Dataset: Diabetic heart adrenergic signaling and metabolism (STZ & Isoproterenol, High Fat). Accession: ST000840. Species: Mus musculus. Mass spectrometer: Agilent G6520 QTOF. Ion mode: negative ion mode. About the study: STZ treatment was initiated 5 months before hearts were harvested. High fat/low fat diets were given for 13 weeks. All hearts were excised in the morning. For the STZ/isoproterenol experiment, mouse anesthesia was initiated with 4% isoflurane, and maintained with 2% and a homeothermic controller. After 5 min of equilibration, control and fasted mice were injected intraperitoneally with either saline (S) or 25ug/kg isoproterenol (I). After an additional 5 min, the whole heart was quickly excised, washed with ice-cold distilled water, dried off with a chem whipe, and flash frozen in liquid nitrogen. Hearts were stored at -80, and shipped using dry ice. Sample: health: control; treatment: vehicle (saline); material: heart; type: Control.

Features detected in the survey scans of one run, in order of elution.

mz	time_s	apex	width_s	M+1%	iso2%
340.049	1106	9.8e2	15	-	-
408.271	1106	8.5e2	32	-	-
959.950	1106	8.2e2	13	-	-
294.882	1106	8.1e2	95	-	-
447.264	1107	9.5e2	12	-	-
231.091	1107	8.5e2	18	-	-
503.263	1108	7.9e2	20	-	-
177.029	1110	9.7e2	14	-	-
292.884	1111	3.1e3	107	-	-
207.063	1111	1.7e3	152	-	-
112.984	1111	1.6e3	10	-	-
391.143	1111	1.1e3	12	-	-
1112.962	1112	9.8e2	288	-	-
274.873	1113	8.4e2	23	-	-
234.916	1114	3.4e3	127	-	-
433.285	1114	3.2e3	283	-	-
134.889	1115	8.1e2	6	-	-
307.071	1116	9.9e2	34	-	-
282.246	1116	9.2e2	28	-	-
196.898	1117	1.6e3	62	-	-
247.043	1117	1.1e3	6	-	-
463.257	1117	9.6e2	22	-	-
257.916	1117	9.5e2	23	-	-
293.884	1117	8.5e2	70	-	-
377.128	1118	1.8e3	9	-	-
345.094	1118	1.2e3	11	-	-
312.896	1118	1.0e3	43	-	-
310.894	1119	2.2e3	97	-	-
174.951	1119	1.3e3	40	-	-
447.265	1119	9.5e2	94	-	-
434.286	1120	1.0e3	58	-	-
214.909	1121	1.9e3	16	-	-
247.035	1121	9.6e2	9	-	-
155.942	1121	8.4e2	104	-	-
233.066	1122	1.1e3	10	-	-
261.069	1122	9.9e2	5	-	-
243.105	1122	8.6e2	7	-	-
463.266	1122	8.3e2	11	-	-
287.904	1123	1.7e3	106	-	-
231.061	1123	1.4e3	7	-	-
309.093	1123	9.4e2	13	-	-
983.978	1125	1.6e3	113	-	-
59.013	1125	1.5e3	15	-	-
189.053	1125	1.1e3	7	-	-
115.001	1126	3.3e3	13	-	-
71.012	1126	2.6e3	9	-	-
205.068	1126	1.3e3	7	-	-
435.268	1126	9.0e2	16	-	-
408.274	1126	8.8e2	22	-	-
218.062	1127	3.6e3	7	-	-
194.901	1128	1.3e3	7	-	-
322.036	1128	9.9e2	9	-	-
256.228	1129	1.0e3	35	-	-
114.016	1130	1.8e3	8	-	-
156.025	1130	1.5e3	9	-	-
174.953	1130	1.1e3	14	-	-
463.260	1130	1.0e3	15	-	-
88.038	1131	1.8e3	9	-	-
489.268	1131	1.2e3	19	-	-
629.113	1133	2.3e3	8	28	-
644.015	1135	2.2e3	10	-	-
161.040	1135	1.7e3	7	-	-
196.901	1135	1.0e3	17	-	-
200.052	1135	8.1e2	8	-	-
263.001	1135	8.1e2	24	-	-
82.064	1138	2.0e3	7	-	-
145.048	1138	1.8e3	6	-	-
536.057	1138	1.5e3	11	-	-
126.053	1138	1.2e3	8	-	-
177.035	1138	1.1e3	10	-	-
250.997	1139	3.8e3	7	-	-
328.973	1139	3.3e3	6	18	-
103.037	1139	2.9e3	7	-	-
214.910	1139	1.5e3	11	-	-
327.978	1139	1.0e3	5	-	-
85.027	1139	8.8e2	5	-	-
173.076	1140	1.8e3	11	-	-
225.065	1140	1.3e3	5	-	-
564.051	1140	1.0e3	7	-	-
134.889	1140	8.0e2	14	-	-
211.053	1141	1.5e3	4	-	-
959.962	1141	9.7e2	7	-	-
408.270	1142	8.5e2	13	-	-
300.041	1143	1.5e3	8	-	-
73.028	1143	1.4e3	9	-	-
289.029	1144	2.2e3	5	-	-
138.992	1144	1.6e3	8	-	-
489.268	1144	9.8e2	32	-	-
313.962	1145	2.4e3	19	-	-
313.035	1145	1.7e3	6	-	-
256.231	1145	1.0e3	9	-	-
959.954	1145	1.0e3	67	-	-
157.006	1146	1.7e3	11	-	-
392.936	1146	1.4e3	28	-	-
174.968	1146	9.4e2	5	-	-
238.986	1146	8.9e2	14	-	-
278.031	1147	1.7e3	8	-	-
240.996	1147	1.7e3	14	-	-
237.985	1147	1.7e3	18	-	-
157.008	1147	1.5e3	11	-	-
